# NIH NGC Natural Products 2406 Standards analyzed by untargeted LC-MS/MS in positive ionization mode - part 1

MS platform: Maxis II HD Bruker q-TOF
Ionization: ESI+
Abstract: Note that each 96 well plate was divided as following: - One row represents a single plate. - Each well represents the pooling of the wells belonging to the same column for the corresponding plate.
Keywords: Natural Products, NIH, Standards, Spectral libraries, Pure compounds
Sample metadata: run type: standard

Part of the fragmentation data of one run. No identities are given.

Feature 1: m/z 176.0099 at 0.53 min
73.9787/7,
74.9669/4,
76.9995/15,
77.9870/15,
86.0041/32,
86.9983/7,
95.0083/100,
95.1318/2,
96.0015/20,
102.9541/4,
103.9985/10,
104.0139/27,
104.8521/2,
105.0119/6,
107.0064/27,
109.9870/7,
116.0059/43,
116.9966/7,
119.9120/6,
125.0137/22,
146.0048/10

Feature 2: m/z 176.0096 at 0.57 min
76.9978/24,
85.9869/10,
86.0036/44,
86.9949/17,
87.1221/4,
95.0082/100,
95.9969/8,
97.0067/10,
102.9575/15,
103.9161/5,
104.0146/85,
107.9953/9,
116.0072/45,
116.0850/9,
117.9985/6,
120.0018/7,
125.0138/46,
136.9553/6,
137.0035/8,
146.0102/11,
147.0079/9,
170.9999/6

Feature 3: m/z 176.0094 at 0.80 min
77.9909/7,
78.0323/3,
86.0028/38,
86.9939/21,
95.0096/100,
95.9970/6,
97.9926/5,
104.0112/39,
112.1414/4,
116.0069/31,
116.9921/8,
125.0139/9,
137.0094/5,
138.9953/4,
146.0088/18,
152.9890/4,
154.9690/2

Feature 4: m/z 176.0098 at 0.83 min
72.9895/4,
76.9990/10,
77.9902/3,
79.0188/5,
86.0061/4,
86.9721/4,
86.9944/4,
94.9871/4,
95.0094/100,
95.1021/7,
96.0063/6,
97.9962/5,
102.9542/3,
104.0146/13,
105.0148/3,
107.0015/19,
107.9981/6,
115.9814/5,
116.0064/40,
125.0121/3,
126.0111/3,
146.0070/14

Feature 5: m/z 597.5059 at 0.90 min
150.9692/9,
247.9273/9,
291.9334/10,
321.9322/20,
368.9835/16,
451.4905/21,
463.4891/11,
489.6891/11,
507.4972/19,
519.4945/47,
519.9177/17,
519.9801/9,
520.4787/10,
524.0836/10,
527.9160/8,
528.4952/100,
529.0007/8,
532.6541/8,
537.4915/8,
545.9601/19,
565.9689/26,
570.1115/8

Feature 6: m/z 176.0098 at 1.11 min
72.9913/5,
77.0008/13,
77.9883/7,
86.0042/11,
86.9923/5,
94.9854/6,
95.0092/100,
95.9998/13,
97.9965/5,
99.0036/5,
104.0133/15,
107.0039/9,
116.0047/56,
120.9608/3,
125.0119/10,
134.9784/3,
137.0024/6,
146.0053/15

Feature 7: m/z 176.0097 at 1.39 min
76.9924/8,
77.9902/10,
86.0035/100,
86.9977/18,
91.0199/10,
95.0094/57,
96.0021/10,
104.0145/40,
104.9851/8,
108.0014/7,
116.0055/50,
117.0152/10,
125.0103/33,
137.0034/14,
146.0080/8

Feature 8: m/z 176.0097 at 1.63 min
76.9993/12,
86.0049/49,
86.9953/10,
87.9952/5,
95.0087/100,
96.0029/15,
104.0150/23,
108.9958/4,
116.0076/25,
117.0002/9,
120.0081/4,
125.0119/13,
146.0076/20

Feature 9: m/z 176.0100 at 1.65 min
76.9998/17,
77.9802/7,
85.9332/6,
86.0040/44,
86.9916/15,
87.0756/9,
89.9994/8,
95.0092/100,
96.0011/18,
104.0144/58,
105.0137/3,
107.0010/15,
116.0057/54,
118.9913/8,
120.9638/8,
125.0117/58,
126.0017/9,
137.0946/8,
146.0076/21

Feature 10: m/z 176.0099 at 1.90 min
76.9982/8,
77.9898/11,
78.9956/5,
85.9402/3,
86.0051/19,
86.0450/4,
86.9934/8,
95.0092/100,
95.9964/14,
96.1118/3,
97.9633/3,
104.0166/21,
105.0125/6,
106.0107/4,
107.0039/7,
107.9886/3,
116.0057/12,
118.0022/6,
125.0118/21,
126.0135/3,
146.0090/9,
160.0717/4

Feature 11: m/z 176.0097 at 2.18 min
77.0017/15,
77.9864/4,
86.0045/65,
86.9928/9,
87.1121/5,
88.9866/3,
89.9980/3,
95.0097/100,
96.0057/10,
97.9894/5,
103.9911/4,
104.0155/30,
107.0023/7,
108.9994/4,
109.9871/6,
116.0060/30,
118.9946/3,
125.0112/9,
134.9757/3,
136.9602/3,
146.0066/4,
147.0107/4

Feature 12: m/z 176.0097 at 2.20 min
73.9845/4,
76.9977/5,
77.0698/3,
77.9871/10,
86.0034/16,
86.0959/4,
86.9445/4,
86.9959/6,
91.8728/3,
95.0086/100,
95.0752/4,
96.0049/14,
97.0083/3,
103.9040/3,
104.0155/13,
109.9915/3,
116.0057/31,
120.9613/2,
125.0109/11,
146.0041/13

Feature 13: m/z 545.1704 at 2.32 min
131.0485/2,
159.0475/2,
173.0241/3,
201.0170/12,
202.0264/15,
203.0337/72,
204.0370/6,
215.0350/2,
287.0913/28,
288.0986/4,
305.1028/100,
306.1042/12

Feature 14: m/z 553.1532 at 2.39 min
81.0046/3,
91.0390/4,
95.1171/3,
97.0274/4,
117.0331/5,
124.9134/3,
135.0460/3,
145.0295/12,
147.0447/4,
159.0454/3,
163.0420/5,
185.0153/3,
201.0193/7,
202.0300/16,
203.0337/75,
204.0355/7,
243.0674/3,
287.0911/35,
305.1045/100,
306.1036/9,
377.0828/7,
392.1009/4

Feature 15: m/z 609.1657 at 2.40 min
117.0341/15,
134.0357/3,
135.0445/3,
145.0286/48,
146.0331/4,
149.0603/6,
163.0401/22,
177.0554/100,
178.0591/9

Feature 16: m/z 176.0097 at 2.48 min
85.9874/11,
86.0048/17,
86.9923/12,
88.0059/11,
95.0101/100,
95.0657/4,
95.9824/9,
95.9991/15,
104.0144/65,
107.0016/22,
108.0126/8,
108.9965/7,
116.0060/43,
125.0137/7,
125.0501/9,
136.9997/10,
146.0091/11,
147.0055/10

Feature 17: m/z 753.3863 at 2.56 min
93.0757/14,
99.0442/15,
107.0482/27,
137.0611/21,
151.0389/11,
157.1005/13,
163.0755/15,
167.0698/100,
193.0887/39,
207.1002/12,
217.1173/9,
257.1563/10,
330.2617/14,
341.1711/11,
346.1743/9,
347.1153/12,
347.2394/12,
347.2729/18,
371.1756/13,
389.2010/9,
390.2156/11,
572.6732/9

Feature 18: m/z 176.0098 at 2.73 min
76.9988/13,
77.9862/4,
79.0219/6,
86.0037/42,
86.9959/10,
94.0879/2,
95.0091/100,
95.1101/3,
95.9967/5,
104.0132/7,
105.0150/8,
107.0008/16,
108.9946/5,
116.0059/37,
125.0112/17,
125.8438/4,
130.0076/7,
146.0099/5

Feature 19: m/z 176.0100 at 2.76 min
76.9980/18,
86.0045/21,
86.9939/11,
95.0086/100,
95.0511/2,
95.9990/16,
104.0135/56,
107.0074/8,
108.9949/2,
110.9983/4,
116.0060/8,
125.0112/18,
129.0094/5,
145.9798/4,
157.9790/4

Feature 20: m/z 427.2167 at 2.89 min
83.0496/9,
97.0643/10,
107.0857/7,
119.0865/5,
133.0629/7,
133.1024/8,
135.0461/8,
135.0747/5,
135.1164/15,
137.0959/17,
149.0634/5,
189.0959/5,
205.1163/7,
247.1317/4,
257.1173/6,
257.1927/6,
285.1809/5,
331.1904/100,
332.1919/13,
349.2052/27,
350.2099/6,
363.1317/5

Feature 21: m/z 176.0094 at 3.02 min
70.9785/7,
76.9979/30,
79.0235/5,
86.0025/15,
89.9977/4,
94.9855/6,
95.0094/100,
95.1332/5,
96.0093/6,
103.9933/7,
104.0158/54,
107.0052/6,
109.9854/6,
116.0055/46,
118.9934/5,
125.0125/31,
146.0077/33,
152.9868/3

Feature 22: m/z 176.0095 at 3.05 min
76.9764/6,
76.9994/12,
77.0406/4,
77.9877/2,
78.9938/4,
79.0151/4,
86.0031/35,
86.9921/7,
89.9760/5,
95.0087/100,
96.0074/6,
97.9941/5,
99.0074/4,
104.0150/24,
105.0132/7,
107.0010/8,
108.9975/6,
109.9863/5,
116.0067/18,
118.0000/10,
125.0116/3,
146.0077/12

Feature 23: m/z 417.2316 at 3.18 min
79.0204/14,
95.0485/21,
107.0854/14,
119.0855/11,
121.0637/9,
121.1003/13,
135.0813/8,
135.1135/7,
137.0958/6,
151.1134/10,
159.1145/7,
161.1343/13,
163.1494/7,
173.1327/7,
177.0913/16,
191.1462/18,
207.1400/11,
243.1710/11,
285.1841/18,
303.1964/100,
304.2003/13,
321.2059/40

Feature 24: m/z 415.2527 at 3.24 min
79.0209/100,
91.0554/9,
93.0655/9,
107.0869/8,
109.1050/6,
126.0248/6,
134.9669/6,
143.0849/13,
147.1170/10,
149.1388/9,
161.1303/11,
171.0807/7,
175.1465/10,
191.1092/7,
191.1808/9,
255.2170/10,
256.2181/6,
272.2030/6,
273.2238/9,
301.2117/19,
319.2291/24,
320.2284/6

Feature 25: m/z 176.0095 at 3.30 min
86.0038/14,
86.0536/6,
95.0089/100,
96.0010/16,
97.0059/9,
104.0123/38,
108.0112/7,
116.0086/40,
137.0028/16,
146.0027/16

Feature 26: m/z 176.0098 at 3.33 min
77.9887/7,
86.0039/35,
86.9988/4,
89.0007/4,
95.0094/100,
95.9439/2,
95.9987/24,
97.9984/4,
104.0122/67,
107.0022/6,
108.9956/4,
116.0072/36,
116.9933/5,
125.0102/4

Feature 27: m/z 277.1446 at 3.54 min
73.0666/6,
83.0497/11,
109.0654/6,
113.0569/6,
126.0306/13,
129.0647/9,
138.0755/7,
139.0750/22,
140.0415/5,
141.0547/100,
144.0934/6,
155.0713/12,
169.0502/12,
171.0352/5,
183.0669/62,
184.0742/27,
185.0761/6,
188.1228/5,
202.0982/13,
216.1135/6,
235.1367/16,
241.1314/6

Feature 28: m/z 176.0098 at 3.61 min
76.9973/6,
78.0344/5,
86.0042/69,
86.9910/13,
87.9976/4,
95.0087/100,
95.9854/6,
97.9977/17,
104.0131/68,
107.9990/7,
110.0629/5,
116.0060/25,
125.0092/8,
134.9771/3,
137.0057/7,
146.0053/33

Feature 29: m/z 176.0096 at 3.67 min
77.0027/5,
77.9863/5,
86.0031/17,
86.9936/13,
91.1269/4,
95.0087/100,
95.9967/4,
96.0124/4,
97.9938/3,
98.9845/3,
104.0128/22,
107.0015/20,
116.0053/31,
146.0084/12

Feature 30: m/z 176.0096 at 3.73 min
77.9907/5,
86.0047/42,
86.9926/16,
95.0099/100,
95.9277/6,
95.9978/6,
96.0117/6,
96.9925/3,
97.9918/4,
100.9330/2,
104.0143/35,
109.0277/5,
116.0064/17,
116.1210/3,
125.0109/14,
137.0037/7,
137.1801/5,
146.0071/3

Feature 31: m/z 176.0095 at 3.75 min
86.0033/47,
95.0101/100,
95.1135/4,
96.0066/9,
97.0079/10,
104.0145/38,
106.9992/6,
116.0075/32,
116.9972/7,
125.0128/12,
146.0064/11

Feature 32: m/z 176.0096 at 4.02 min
74.9738/8,
77.0010/18,
86.0045/86,
87.9292/10,
95.0110/100,
104.0120/36,
105.0131/6,
107.0041/13,
107.0640/11,
109.9888/10,
117.0543/9,
125.0112/12,
146.0067/26

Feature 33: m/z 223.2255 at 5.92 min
79.0563/14,
80.0588/9,
82.0700/11,
91.0545/8,
93.0648/35,
94.0739/11,
101.0631/16,
105.0442/41,
105.0716/11,
107.0833/40,
108.0902/27,
119.0625/21,
121.1008/26,
132.9598/12,
135.1121/10,
149.1180/9,
150.1348/100,
153.9463/10,
206.2000/57

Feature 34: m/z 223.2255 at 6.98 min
79.0530/9,
81.0728/27,
92.0526/7,
93.0730/12,
94.0685/36,
105.0452/18,
107.0852/41,
108.0912/21,
110.1051/6,
119.0864/16,
121.1014/9,
122.1037/5,
123.1179/7,
149.1242/7,
150.1363/100,
154.9920/7,
163.1389/8,
206.2002/33

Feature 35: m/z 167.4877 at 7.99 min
76.0016/50,
78.0138/24,
87.0178/50,
92.9929/31,
99.0129/73,
101.0006/39,
101.9987/42,
105.9796/40,
107.0462/30,
108.0140/40,
109.0081/100,
110.0120/30,
116.9124/18,
120.9856/25,
133.9895/30,
134.9563/43,
137.9210/19,
138.9905/25,
150.0980/21,
155.9571/30

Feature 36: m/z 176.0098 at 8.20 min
76.9979/4,
77.9922/2,
85.9894/3,
86.0041/19,
86.9935/11,
87.8993/2,
87.9943/3,
94.9686/6,
95.0102/100,
95.0999/2,
95.9995/3,
96.0150/5,
104.0157/21,
106.9986/11,
107.9932/4,
116.0057/36,
117.0021/6,
118.9462/3,
125.0157/7,
134.9840/3,
146.0076/24

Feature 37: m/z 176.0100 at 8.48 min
76.9992/12,
77.9873/3,
78.0162/3,
86.0041/60,
86.9332/5,
86.9930/10,
90.9872/3,
95.0096/100,
95.9995/4,
104.0166/36,
105.0121/7,
107.0012/16,
109.0239/4,
116.0055/25,
117.0037/6,
118.9497/3,
125.0114/13,
146.0095/18
